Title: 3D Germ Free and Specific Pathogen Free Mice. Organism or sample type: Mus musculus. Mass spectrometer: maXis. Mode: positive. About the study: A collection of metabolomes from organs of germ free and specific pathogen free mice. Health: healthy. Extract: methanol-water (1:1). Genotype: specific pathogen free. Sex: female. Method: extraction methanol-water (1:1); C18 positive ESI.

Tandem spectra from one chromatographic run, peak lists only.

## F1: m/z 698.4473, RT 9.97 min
698.4489 (999) 200.1222 (288) 261.1678 (252) 87.0535 (217) 515.3189 (210) 695.9774 (191) 95.1048 (186) 229.1557 (165) 157.1242 (146) 203.1286 (146) 664.4720 (146) 318.1948 (144) 473.4151 (144) 101.0628 (141) 407.3032 (139) 233.1813 (137) 474.3628 (130) 393.2371 (127) 681.5755 (127) 144.1437 (125) 342.2080 (122) 694.4736 (122) 696.3833 (122) 197.2233 (120) 331.2073 (115) 337.3201 (115) 118.0990 (113) 221.1475 (111)

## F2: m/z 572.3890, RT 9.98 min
572.3887 (999) 460.2654 (332) 512.3685 (214) 221.0429 (183) 313.2708 (183) 248.1272 (177) 348.1500 (172) 570.4324 (160) 317.1736 (143) 266.1404 (131) 314.2760 (131) 337.2317 (131) 202.1240 (127) 230.1157 (114) 400.2484 (113) 331.2354 (111) 427.2998 (101) 96.0918 (98) 461.2731 (97) 158.1071 (92) 239.0492 (92) 149.0637 (91) 288.1333 (90) 177.0917 (88) 175.1464 (87) 175.1183 (86) 463.3429 (86) 152.0870 (85)

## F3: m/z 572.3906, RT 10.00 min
572.3876 (999) 248.0917 (584) 461.2948 (516) 512.3684 (444) 266.1399 (415) 313.2692 (361) 462.2957 (361) 248.1279 (355) 460.2623 (313) 359.2274 (301) 230.1221 (286) 251.1362 (286) 202.1240 (271) 314.2795 (262) 177.0950 (248) 317.1808 (233) 337.2394 (221) 239.0500 (215) 335.2162 (215) 360.2138 (212) 319.2446 (209) 403.2646 (200) 174.1292 (197) 175.1149 (194) 149.0665 (191) 460.4295 (191) 485.2078 (191) 179.1200 (185)

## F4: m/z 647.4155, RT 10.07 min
647.4137 (999) 281.1396 (375) 538.3308 (367) 645.4964 (347) 645.4373 (224) 263.1301 (220) 282.1540 (160) 475.2598 (147) 539.3466 (145) 211.0033 (138) 95.0564 (136) 251.0938 (134) 203.1262 (132) 227.1980 (132) 300.1557 (130) 319.2630 (127) 461.2626 (125) 253.1833 (123) 174.1381 (121) 251.8440 (121) 302.2000 (121) 485.2964 (121) 392.3035 (116) 537.2988 (116) 157.1317 (108) 186.1962 (108) 281.0385 (108) 372.1776 (108)

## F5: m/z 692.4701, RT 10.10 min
692.4701 (999) 549.4843 (591) 550.4894 (469) 632.4486 (461) 690.5217 (385) 689.5131 (304) 633.4506 (248) 611.4741 (169) 184.0718 (152) 610.4608 (152) 239.2355 (134) 520.3286 (134) 688.4451 (134) 237.2199 (123) 284.1473 (122) 367.9982 (103) 228.0949 (100) 495.2522 (98) 341.1978 (94) 450.2255 (92) 689.6334 (89) 392.2172 (88) 498.3433 (87) 149.1358 (84) 127.1148 (83) 452.3495 (83) 478.2678 (81) 95.0913 (79)

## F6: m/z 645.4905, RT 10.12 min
645.4912 (999) 235.1410 (131) 281.1358 (130) 277.2266 (99) 307.2635 (99) 251.1133 (91) 275.1355 (91) 573.4893 (91) 252.2706 (90) 238.1436 (87) 262.1755 (87) 242.2749 (85) 641.9001 (83) 263.1259 (82) 153.0959 (81) 410.2852 (78) 134.0995 (77) 208.1463 (77) 523.4156 (77) 535.2838 (75) 253.1554 (74) 642.3997 (74) 255.1297 (73) 557.3947 (73) 582.4291 (70) 475.2606 (69) 445.3844 (67) 605.3970 (66)

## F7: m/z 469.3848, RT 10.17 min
469.3842 (999) 139.1220 (55) 466.5292 (55) 116.9786 (54) 284.2637 (54) 282.2764 (53) 345.3300 (48) 418.2197 (45) 467.4872 (45) 394.6579 (44) 309.1649 (43) 151.1574 (42) 373.2602 (41) 422.7524 (40) 302.1208 (38) 397.2329 (38) 429.1359 (36) 153.0623 (35) 429.6549 (33) 421.9680 (32) 437.2658 (32) 345.7291 (31) 466.2631 (30) 355.2034 (28) 408.1706 (28) 428.0084 (25)

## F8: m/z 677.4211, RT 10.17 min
551.3273 (999) 607.3885 (985) 495.2645 (962) 239.0933 (848) 663.4501 (571) 674.4589 (527) 677.4203 (522) 664.4477 (423) 675.4595 (338) 257.1060 (284) 193.0899 (218) 608.3957 (211) 439.2027 (204) 496.2695 (198) 237.0798 (190) 195.0993 (188) 240.0932 (185) 257.1335 (171) 211.1001 (167) 619.3990 (164) 221.0834 (160) 567.3267 (148) 311.1507 (145) 552.3318 (143) 258.1641 (134) 185.1238 (127) 507.2809 (124) 675.5385 (124)

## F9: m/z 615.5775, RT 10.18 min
615.5781 (999) 613.3335 (199) 152.1635 (153) 505.2699 (153) 599.1032 (153) 284.2000 (149) 417.2649 (149) 133.0908 (144) 295.1920 (134) 613.5672 (134) 177.0991 (132) 379.3683 (129) 402.0891 (122) 223.0644 (120) 285.1391 (120) 596.3622 (117) 601.3922 (115) 431.8333 (113) 613.3998 (110) 508.3174 (108) 175.1339 (105) 237.0769 (105) 372.3429 (105) 507.2781 (105) 558.4156 (105) 424.3028 (103) 559.4184 (103) 573.3695 (103)

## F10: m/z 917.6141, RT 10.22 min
527.2983 (999) 415.1755 (782) 471.2371 (628) 637.3007 (551) 581.2371 (486) 693.3588 (444) 528.3023 (396) 472.2386 (386) 563.2233 (376) 731.4180 (332) 638.2965 (279) 675.3514 (277) 749.4251 (266) 582.2399 (221) 529.3031 (190) 416.1812 (184) 583.3611 (178) 619.2891 (172) 694.3589 (138) 732.4218 (123) 750.4310 (118) 219.1757 (116) 676.3541 (112) 620.2903 (100) 564.2360 (97) 641.4348 (92) 205.1236 (90) 639.4196 (88)

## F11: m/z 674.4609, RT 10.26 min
674.4583 (999) 335.2183 (598) 294.1335 (568) 391.2775 (357) 421.2633 (326) 477.3176 (237) 87.0497 (205) 422.2599 (163) 611.4571 (133) 295.1385 (129) 311.1431 (128) 312.1550 (125) 672.4286 (122) 276.1337 (104) 99.0905 (97) 237.0755 (97) 392.2858 (97) 299.1146 (90) 562.3365 (86) 223.1032 (85) 456.3031 (85) 97.1100 (83) 248.1294 (83) 502.4413 (83) 336.2114 (81) 259.8919 (80) 313.2767 (80) 137.0852 (78)

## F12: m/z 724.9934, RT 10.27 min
685.4349 (999) 361.2744 (643) 686.4415 (626) 364.2615 (354) 200.1227 (335) 87.0531 (296) 362.2757 (267) 721.4826 (267) 583.5249 (236) 229.1441 (219) 663.4518 (212) 664.4817 (192) 722.4924 (180) 117.0948 (159) 607.3947 (157) 144.1106 (144) 298.1298 (140) 666.4821 (135) 551.2305 (130) 203.1691 (128) 221.1449 (121) 176.0875 (120) 410.2660 (120) 678.3474 (120) 510.3321 (118) 203.1299 (116) 157.1046 (115) 145.0918 (113)

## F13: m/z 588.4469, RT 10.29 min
213.0783 (999) 211.0625 (840) 193.0525 (689) 177.0903 (502) 367.1355 (488) 214.0809 (444) 267.1237 (403) 479.2587 (401) 195.0692 (365) 151.0438 (312) 121.0712 (247) 193.1277 (247) 177.0665 (243) 533.3823 (240) 251.1274 (226) 307.1179 (221) 418.2303 (214) 337.2442 (211) 183.0644 (209) 531.3683 (202) 107.8760 (195) 532.3657 (187) 53.9637 (183) 166.0636 (178) 137.0667 (175) 269.1394 (173) 430.2697 (170) 368.1475 (168)

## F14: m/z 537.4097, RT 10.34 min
537.4084 (999) 282.2789 (505) 363.7852 (233) 256.2685 (198) 132.1134 (166) 284.2905 (164) 283.2814 (159) 285.8176 (157) 280.2662 (141) 338.2302 (141) 409.1954 (138) 172.1218 (136) 535.3419 (131) 336.8037 (127) 255.1610 (125) 340.3612 (125) 411.2689 (125) 535.3497 (125) 413.7882 (122) 324.3053 (115) 379.8021 (115) 469.7377 (115) 501.5280 (113) 535.2278 (113) 254.8056 (108) 387.8361 (104) 308.1801 (102) 331.2293 (102)

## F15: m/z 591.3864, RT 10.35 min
591.3871 (999) 211.0595 (380) 310.3166 (305) 531.3634 (222) 193.1266 (174) 589.4230 (147) 479.2577 (140) 311.3152 (136) 419.2405 (136) 327.3372 (132) 532.3663 (120) 475.2979 (119) 335.2158 (117) 533.3809 (115) 480.2759 (107) 553.5100 (104) 151.0890 (102) 481.2823 (101) 180.2183 (100) 307.2665 (98) 325.1973 (98) 306.1003 (94) 377.2585 (90) 195.0676 (89) 435.2852 (89) 474.3035 (89) 363.1691 (86) 139.0376 (85)

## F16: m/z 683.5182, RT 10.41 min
308.1505 (999) 251.0935 (231) 262.1435 (215) 309.1514 (196) 290.1382 (188) 306.1341 (177) 519.3624 (155) 628.4548 (102) 311.1163 (90) 626.4338 (86) 246.1566 (83) 574.3500 (81) 288.1276 (79) 627.4356 (75) 263.1532 (73) 291.1378 (70) 244.1320 (66) 326.1567 (64) 608.3835 (60) 382.2254 (59) 575.3353 (58) 242.1196 (56) 363.1827 (54) 607.3833 (54) 576.3419 (53) 280.1544 (52) 569.3403 (51) 609.3890 (50)

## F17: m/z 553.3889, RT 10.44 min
553.3911 (999) 551.6329 (749) 550.6279 (492) 385.3072 (174) 297.1281 (172) 190.1198 (156) 295.2260 (156) 421.0495 (146) 107.0804 (138) 109.1076 (138) 134.0993 (135) 297.2627 (130) 282.2796 (127) 314.2747 (127) 327.1968 (127) 535.4253 (125) 136.0235 (122) 347.2793 (122) 551.4399 (120) 211.0958 (114) 543.3475 (114) 261.2681 (112) 313.2828 (112) 367.2358 (112) 551.7013 (112) 551.3659 (109) 461.6557 (104) 473.3418 (104)

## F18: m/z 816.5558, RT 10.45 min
816.5566 (999) 184.0784 (302) 814.5523 (283) 229.1374 (249) 506.3328 (200) 677.5633 (181) 672.5081 (164) 671.4891 (158) 113.0688 (149) 177.1702 (147) 129.0784 (143) 489.3022 (140) 673.5045 (132) 50.9313 (130) 117.0966 (121) 200.1285 (121) 429.2890 (121) 175.1375 (119) 186.1278 (119) 234.1868 (119) 334.1655 (117) 115.0794 (115) 233.1766 (115) 738.5105 (115) 189.1341 (113) 319.2129 (113) 644.4042 (113) 157.1415 (109)

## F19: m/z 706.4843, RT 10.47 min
184.0755 (999) 706.4813 (845) 646.4621 (211) 639.4944 (168) 647.4599 (139) 534.3481 (85) 534.2532 (81) 506.3415 (80) 704.4483 (79) 640.4954 (72) 228.0864 (69) 166.0915 (67) 703.4261 (65) 594.3531 (64) 135.9517 (63) 184.1072 (63) 264.1259 (61) 625.4949 (59) 98.9915 (59) 495.2650 (59) 704.5131 (59) 133.1091 (58) 590.6959 (58) 87.0528 (57) 154.1659 (57) 539.3516 (57) 147.0724 (56) 616.5250 (56)

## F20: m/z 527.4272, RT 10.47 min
527.4312 (999) 525.4094 (233) 189.1700 (108) 107.0928 (103) 95.0933 (100) 366.1396 (100) 124.0919 (95) 222.1924 (93) 385.2711 (93) 524.5705 (93) 135.1325 (90) 467.3109 (88) 135.9772 (87) 126.1105 (85) 462.2839 (85) 359.8980 (82) 231.0767 (77) 136.0491 (75) 259.2447 (75) 181.0945 (74) 497.3918 (71) 367.3387 (69) 339.0128 (67) 482.2755 (67) 399.2281 (66) 227.1322 (64) 410.6723 (64) 465.3491 (63)

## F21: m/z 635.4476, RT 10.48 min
635.4462 (999) 633.4402 (347) 523.3235 (215) 409.1782 (174) 481.3287 (147) 393.1901 (136) 521.3051 (124) 505.3030 (115) 283.2624 (111) 522.3040 (111) 87.0973 (105) 296.3645 (96) 523.2056 (94) 632.4083 (94) 632.4589 (94) 586.5868 (89) 630.9568 (89) 379.2869 (88) 540.8715 (86) 260.1320 (85) 559.3300 (85) 254.2505 (83) 619.5988 (83) 240.7855 (82) 282.3098 (82) 413.2020 (82) 466.5420 (82) 249.8639 (78)

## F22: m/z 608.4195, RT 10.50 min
608.4196 (999) 606.4000 (680) 495.2896 (462) 605.4044 (370) 496.2968 (319) 547.3912 (247) 226.0848 (231) 363.1574 (218) 207.0677 (216) 491.3409 (175) 281.1352 (173) 228.1032 (164) 129.0967 (157) 289.0560 (157) 179.0317 (150) 203.1263 (150) 493.2849 (150) 605.4904 (148) 239.0684 (146) 257.0664 (139) 596.2355 (139) 48.0144 (137) 264.1517 (137) 225.0767 (135) 407.3154 (133) 137.0966 (130) 258.1480 (130) 266.1520 (130)

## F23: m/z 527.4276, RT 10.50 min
527.4250 (999) 95.0913 (105) 240.1750 (99) 525.4041 (97) 158.0825 (90) 245.1230 (85) 525.6818 (82) 500.2730 (79) 291.1586 (76) 511.3692 (76) 524.3700 (76) 389.3366 (74) 271.1859 (71) 429.3910 (71) 142.0987 (70) 483.7520 (70) 525.2866 (70) 333.1928 (68) 513.1508 (67) 177.1043 (62) 525.2268 (59) 50.9299 (58) 321.1982 (58) 329.7042 (58) 372.2736 (58) 195.1408 (56) 318.1736 (55) 329.3145 (55)

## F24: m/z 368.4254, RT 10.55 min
368.4221 (999) 324.3255 (380) 325.3260 (172) 214.1159 (87) 133.0953 (82) 185.0616 (82) 244.1189 (79) 324.3768 (78) 366.4048 (76) 170.9944 (72) 85.1110 (70) 140.9991 (70) 229.0686 (69) 362.2096 (69) 183.1855 (67) 95.0971 (65) 112.0884 (63) 201.0297 (62) 320.2193 (60) 291.1993 (59) 278.1635 (57) 326.3273 (57) 349.3163 (56) 105.0762 (48) 164.0433 (47) 365.7973 (44) 366.1776 (43)

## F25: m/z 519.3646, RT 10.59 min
519.3685 (999) 517.3830 (309) 407.2379 (302) 517.3287 (290) 516.3535 (187) 181.0893 (163) 203.1208 (160) 296.1183 (156) 516.3851 (156) 99.0687 (153) 215.1324 (151) 221.2069 (146) 209.0849 (144) 165.1783 (141) 189.1674 (134) 388.8900 (134) 123.1218 (129) 205.1657 (125) 400.2418 (125) 207.1779 (117) 516.3038 (117) 407.0992 (115) 259.1136 (110) 407.1794 (105) 270.3129 (103) 224.1435 (98) 496.8336 (98) 516.4348 (98)

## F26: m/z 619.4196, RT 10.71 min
619.4183 (999) 617.5750 (285) 573.3622 (256) 508.3116 (205) 235.1342 (165) 101.0228 (157) 498.4384 (155) 575.3807 (155) 115.0794 (149) 559.3992 (149) 282.3130 (146) 491.3982 (146) 615.5825 (146) 616.4852 (146) 233.1450 (141) 272.1131 (136) 617.4135 (136) 267.1226 (133) 507.3014 (133) 527.3420 (130) 538.4357 (128) 337.2071 (125) 139.0445 (123) 282.1026 (120) 353.2241 (120) 614.7244 (120) 380.3017 (117) 416.2379 (115)

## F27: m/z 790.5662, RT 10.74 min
184.0761 (999) 787.5441 (296) 788.5415 (178) 185.0777 (175) 652.5276 (148) 790.5562 (119) 650.5114 (112) 747.4676 (108) 790.5731 (94) 648.5080 (93) 649.5208 (89) 164.0078 (78) 137.1490 (75) 647.4855 (72) 692.4584 (70) 367.2691 (68) 129.0758 (66) 257.0818 (66) 623.4836 (66) 478.9535 (64) 616.4985 (64) 173.1503 (63) 621.4820 (62) 651.5272 (61) 746.4572 (61) 110.0749 (58) 120.0988 (58) 648.9321 (58)

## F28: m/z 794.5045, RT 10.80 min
794.5093 (999) 184.0761 (920) 791.5240 (279) 622.4985 (272) 652.5352 (242) 792.5834 (202) 792.5250 (188) 745.4666 (168) 87.0489 (164) 650.5087 (155) 171.1277 (153) 653.5382 (148) 621.4819 (146) 651.5385 (139) 197.1031 (137) 487.2291 (137) 81.0853 (120) 119.0893 (120) 276.2733 (118) 761.5329 (118) 362.1637 (117) 774.9822 (117) 146.9820 (115) 365.3255 (115) 203.1232 (113) 265.0794 (113) 183.9678 (109) 405.3035 (109)

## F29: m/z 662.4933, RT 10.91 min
662.4937 (999) 552.3497 (463) 550.3690 (363) 660.4860 (215) 438.2406 (192) 506.3626 (192) 659.4362 (192) 278.1333 (190) 327.3367 (173) 492.3279 (164) 508.3534 (164) 553.3621 (159) 493.3324 (157) 594.4598 (152) 440.2269 (145) 111.0553 (138) 320.2047 (133) 466.3181 (133) 260.1314 (129) 316.1837 (126) 551.3223 (126) 362.1940 (124) 625.1771 (124) 239.1285 (119) 240.1686 (119) 660.6423 (119) 319.1847 (117) 363.3563 (117)

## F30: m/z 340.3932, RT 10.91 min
340.3925 (999) 150.0692 (138) 279.1752 (122) 83.0949 (113) 217.1132 (89) 170.0805 (87) 338.1418 (87) 215.1407 (81) 297.3025 (79) 297.1551 (73) 280.1393 (71) 338.2735 (63) 229.0532 (49) 212.0815 (45)

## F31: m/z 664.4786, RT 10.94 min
662.4935 (999) 664.4857 (810) 552.3535 (423) 492.3325 (282) 278.1371 (263) 550.3703 (228) 440.2274 (178) 339.2831 (172) 260.1329 (170) 126.1081 (168) 608.4128 (153) 381.2166 (143) 439.2415 (135) 136.0813 (133) 553.3619 (131) 572.2075 (130) 203.1883 (128) 436.2582 (126) 165.0962 (120) 337.9407 (118) 345.4290 (118) 234.1515 (116) 551.3119 (116) 661.3826 (116) 391.2722 (114) 325.1417 (112) 202.1131 (110) 345.2998 (110)

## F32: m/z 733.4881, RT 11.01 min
733.4862 (999) 731.5195 (579) 730.5220 (506) 215.1679 (437) 229.1438 (416) 500.1266 (326) 87.0528 (270) 315.1988 (253) 195.1520 (243) 665.5142 (243) 159.1315 (239) 235.1585 (239) 284.6928 (239) 522.3974 (236) 675.4935 (232) 184.0797 (222) 186.1231 (222) 429.3047 (222) 322.2145 (215) 534.3405 (212) 666.5175 (212) 674.5054 (201) 206.1380 (198) 331.3849 (198) 582.4201 (194) 695.5396 (194) 360.2413 (191) 369.2233 (187)

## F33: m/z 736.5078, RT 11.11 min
736.4980 (999) 734.5114 (960) 733.4820 (500) 733.9855 (421) 732.5301 (318) 239.0935 (299) 233.1694 (216) 734.4015 (214) 185.0818 (196) 622.4059 (173) 734.6447 (171) 97.0355 (154) 675.4945 (149) 117.1065 (147) 320.1448 (145) 209.0762 (143) 222.0888 (139) 576.5117 (139) 484.3208 (137) 695.4553 (137) 215.1594 (130) 563.3889 (130) 597.4751 (130) 185.0319 (128) 194.0983 (128) 269.1147 (126) 279.1724 (126) 674.2267 (126)

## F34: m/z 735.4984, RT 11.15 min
735.5001 (999) 239.0919 (361) 733.4788 (235) 184.0732 (228) 623.3721 (208) 193.0848 (154) 731.5386 (142) 221.0821 (119) 237.0773 (118) 239.1545 (116) 733.9792 (109) 731.5286 (102) 222.0890 (93) 157.1065 (92) 329.1045 (92) 733.5569 (89) 319.1949 (88) 732.5283 (85) 242.1130 (84) 624.4061 (84) 149.1063 (82) 293.1738 (82) 511.3141 (82) 198.0612 (81) 186.1226 (78) 674.4539 (76) 627.7884 (75) 153.0667 (74)

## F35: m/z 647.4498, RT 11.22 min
647.4492 (999) 229.0724 (540) 286.1446 (429) 211.0635 (366) 587.4273 (328) 434.2889 (259) 535.3269 (235) 304.1558 (227) 193.0523 (199) 490.3452 (190) 191.1313 (175) 350.1618 (169) 190.1244 (164) 213.0803 (161) 245.1193 (153) 226.1365 (152) 406.2248 (146) 378.2233 (138) 475.2937 (138) 276.1650 (126) 165.0575 (123) 125.1040 (117) 122.1031 (114) 230.0730 (114) 536.3387 (114) 227.1102 (113) 149.0688 (110) 588.4400 (110)

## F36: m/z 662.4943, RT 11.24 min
662.4937 (999) 550.3691 (261) 552.3695 (148) 407.2996 (131) 551.3692 (122) 551.3259 (112) 550.4117 (104) 420.3015 (97) 420.3444 (87) 548.0936 (84) 387.2726 (77) 292.2383 (76) 660.5923 (76) 308.1830 (73) 153.1213 (70) 295.1852 (70) 448.3168 (70) 575.0605 (70) 59.0156 (68) 225.0341 (68) 259.1776 (68) 432.3043 (68) 196.0611 (66) 157.0870 (65) 402.7630 (65) 87.0509 (64) 607.4081 (64) 177.1282 (62)

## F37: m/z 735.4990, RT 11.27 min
735.5010 (999) 239.0904 (752) 184.0894 (251) 733.4866 (238) 308.1483 (236) 193.0890 (215) 257.0993 (195) 731.5206 (191) 597.4969 (160) 159.0811 (156) 187.1249 (154) 177.1094 (152) 200.1245 (152) 311.2526 (152) 392.2797 (152) 676.4919 (143) 563.3544 (141) 47.0362 (139) 186.1256 (134) 184.1134 (132) 482.3710 (126) 563.5014 (124) 257.1618 (121) 297.2375 (121) 509.7069 (121) 696.5981 (121) 400.2451 (119) 197.0864 (117)

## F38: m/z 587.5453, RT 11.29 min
587.5450 (999) 315.1447 (114) 459.1929 (97) 585.5499 (93) 409.7609 (91) 175.1384 (90) 135.1089 (88) 177.1116 (85) 353.2229 (85) 281.2876 (82) 309.2092 (82) 584.4537 (77) 566.8552 (71) 461.2527 (70) 562.6980 (70) 365.2297 (67) 187.1489 (62) 191.0357 (62) 372.2378 (61) 368.3515 (59) 585.4246 (59) 142.0959 (58) 213.1012 (58) 584.3068 (58) 389.2647 (56) 402.1831 (54) 514.1223 (52) 581.0227 (49)

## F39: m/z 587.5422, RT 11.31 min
587.5429 (999) 130.1709 (103) 306.6654 (102) 389.2861 (96) 283.2773 (93) 585.4343 (91) 351.0808 (83) 565.8602 (78) 255.1244 (76) 556.3534 (76) 585.5312 (75) 135.1293 (69) 289.1421 (69) 379.2108 (68) 543.2792 (67) 331.2090 (65) 501.3020 (65) 225.1429 (64) 225.1131 (58) 262.2152 (58) 324.2888 (57) 336.4024 (57) 378.6575 (57) 496.4049 (55) 585.2693 (55) 487.3890 (54) 264.0952 (52) 585.5771 (52)

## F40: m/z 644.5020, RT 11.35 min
213.0774 (999) 535.3188 (371) 195.0699 (203) 193.0508 (185) 231.0862 (171) 214.0817 (165) 123.0838 (162) 644.4970 (136) 588.5186 (126) 211.0600 (123) 589.3032 (111) 120.0638 (100) 477.3405 (100) 522.1675 (100) 185.0865 (98) 535.5799 (98) 266.1447 (97) 322.1598 (95) 641.3995 (94) 231.1212 (92) 205.1136 (90) 232.1013 (90) 365.1918 (90) 641.9009 (90) 99.0880 (89) 133.0857 (89) 261.1805 (89) 356.2068 (89)

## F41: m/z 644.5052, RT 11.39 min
213.0794 (999) 588.5388 (254) 535.3273 (238) 211.0665 (197) 642.5065 (175) 423.2030 (173) 587.4237 (165) 177.1210 (147) 195.0684 (143) 167.0748 (131) 231.0886 (129) 420.2647 (129) 214.0791 (127) 89.0694 (125) 355.2125 (125) 644.4977 (123) 291.2346 (117) 113.1393 (113) 361.1490 (111) 203.1273 (109) 171.1044 (105) 196.0731 (105) 536.3183 (105) 136.9344 (103) 517.3137 (103) 641.3985 (103) 227.1273 (99) 405.2820 (99)

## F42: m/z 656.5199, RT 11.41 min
588.5303 (999) 589.5306 (846) 297.2091 (311) 654.5163 (251) 509.9007 (224) 590.5463 (221) 587.0589 (218) 141.0983 (215) 653.4792 (215) 277.2262 (174) 467.7408 (168) 654.5736 (165) 303.2275 (159) 87.0528 (153) 207.0691 (150) 478.3251 (144) 264.2650 (141) 279.1624 (141) 293.1396 (141) 589.5929 (141) 545.0497 (138) 653.4335 (135) 375.3485 (132) 498.4743 (117) 563.7098 (117) 194.0678 (114) 180.0795 (111) 457.3735 (108)

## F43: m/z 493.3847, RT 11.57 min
493.3847 (999) 381.2615 (455) 382.2608 (259) 269.1338 (215) 270.3188 (161) 224.1340 (144) 97.0794 (126) 179.1601 (124) 208.7942 (120) 337.8092 (115) 447.4325 (115) 181.0862 (113) 245.2223 (107) 258.0774 (107) 426.7806 (107) 223.1378 (102) 381.3018 (102) 305.1475 (100) 232.1199 (98) 381.7990 (98) 385.0491 (94) 405.1794 (87) 270.1522 (85) 401.4109 (85) 491.2565 (76) 377.6929 (67) 491.3034 (65) 380.8480 (54)

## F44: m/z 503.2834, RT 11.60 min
503.2831 (999) 501.3744 (135) 412.2733 (126) 133.1068 (122) 301.1403 (117) 199.1740 (114) 123.0446 (112) 457.2746 (98) 390.2906 (96) 399.2270 (93) 361.2041 (91) 489.4703 (91) 415.2290 (86) 339.3021 (82) 435.3392 (82) 371.1662 (73) 91.0609 (70) 501.4122 (70) 455.3563 (68) 468.4160 (63) 412.4832 (61) 339.2582 (56) 353.2281 (54) 500.1933 (54) 457.3564 (51) 412.3378 (42)

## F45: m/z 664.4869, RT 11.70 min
551.3518 (999) 661.4538 (929) 664.4855 (929) 549.3473 (866) 227.0903 (687) 603.4631 (671) 178.1345 (632) 225.0743 (585) 87.0543 (539) 311.1071 (492) 226.0797 (484) 378.2764 (461) 612.5815 (461) 506.3838 (453) 279.2017 (445) 379.1390 (429) 602.4371 (421) 427.3661 (398) 661.8636 (398) 299.0770 (390) 437.2250 (390) 489.3329 (390) 265.1278 (367) 264.1256 (359) 130.1624 (351) 344.2293 (351) 549.4103 (336) 621.4546 (336)

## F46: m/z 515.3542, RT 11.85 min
515.3529 (999) 257.2617 (236) 512.4987 (180) 284.2662 (172) 256.2650 (152) 212.1395 (146) 513.2587 (135) 469.3091 (119) 513.4243 (117) 513.5425 (111) 283.2631 (107) 455.2540 (105) 333.1673 (100) 354.8098 (100) 429.2755 (98) 261.1106 (94) 283.2923 (94) 285.8239 (90) 381.8071 (88) 444.8046 (86) 371.2654 (84) 513.3353 (84) 513.4839 (82) 469.3495 (80) 284.3103 (78) 513.3668 (78) 199.0812 (74) 396.1832 (74)

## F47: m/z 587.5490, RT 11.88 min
587.5477 (999) 111.1183 (141) 521.7425 (139) 585.4742 (126) 584.3839 (120) 567.8612 (109) 449.8333 (102) 243.1571 (98) 263.1641 (98) 470.3884 (94) 203.1916 (92) 542.4584 (79) 585.3021 (77) 478.3503 (75) 365.1969 (73) 427.2273 (68) 317.1676 (64) 462.4549 (64) 283.2859 (55) 569.4681 (55) 585.5185 (55) 541.4218 (49) 584.5617 (49)

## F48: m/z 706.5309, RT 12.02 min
184.0768 (999) 185.0807 (247) 594.3924 (157) 319.2264 (146) 595.3939 (141) 551.3538 (137) 447.3053 (132) 186.0807 (130) 260.1342 (130) 663.4178 (119) 460.8001 (117) 661.4481 (110) 704.4512 (103) 509.3734 (101) 166.1523 (97) 179.1623 (94) 703.3806 (92) 661.5350 (88) 313.2585 (85) 664.4268 (81) 703.8024 (76) 703.5651 (74) 704.5020 (74) 673.6304 (67) 478.1657 (65) 632.5630 (54)

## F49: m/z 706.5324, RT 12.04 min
184.0764 (999) 706.5338 (224) 445.2063 (152) 595.3878 (150) 185.0798 (127) 507.3214 (123) 652.5019 (123) 703.6293 (117) 477.3105 (111) 46.9475 (109) 86.1076 (109) 392.2830 (97) 604.4410 (95) 704.5029 (95) 316.1868 (93) 421.2321 (93) 470.0595 (93) 625.3104 (91) 663.4341 (89) 495.3222 (85) 311.2928 (81) 689.5009 (79) 703.5415 (79) 704.4521 (73) 407.3465 (67) 363.6515 (65) 412.7484 (61) 632.4339 (61)

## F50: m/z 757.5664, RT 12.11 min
757.5621 (999) 645.4330 (168) 754.4327 (130) 571.4719 (125) 612.1570 (111) 432.2528 (107) 619.2797 (106) 302.1989 (100) 747.4872 (100) 233.1745 (99) 396.2888 (99) 550.5068 (99) 214.1587 (97) 91.0662 (95) 549.4717 (95) 223.0724 (93) 543.4659 (93) 623.6653 (92) 755.5262 (92) 754.5353 (90) 646.4472 (88) 399.2701 (87) 423.2657 (87) 619.2351 (83) 185.0770 (81) 755.6453 (81) 371.1033 (80) 755.7370 (80)

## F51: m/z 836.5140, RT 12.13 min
836.5156 (999) 184.0741 (83) 530.2596 (73) 833.5610 (68) 197.1221 (67) 319.2228 (66) 487.2219 (66) 208.0017 (62) 487.2980 (62) 131.0412 (54) 833.3309 (49) 167.9797 (47) 552.3344 (47) 648.4939 (47) 308.2485 (46) 124.9386 (44) 206.1425 (43) 773.4888 (43) 774.4962 (43) 833.0956 (42) 258.1566 (41) 403.2480 (41) 651.5620 (41) 692.5306 (41) 261.1696 (40) 602.4039 (40) 652.5416 (40) 699.5240 (39)
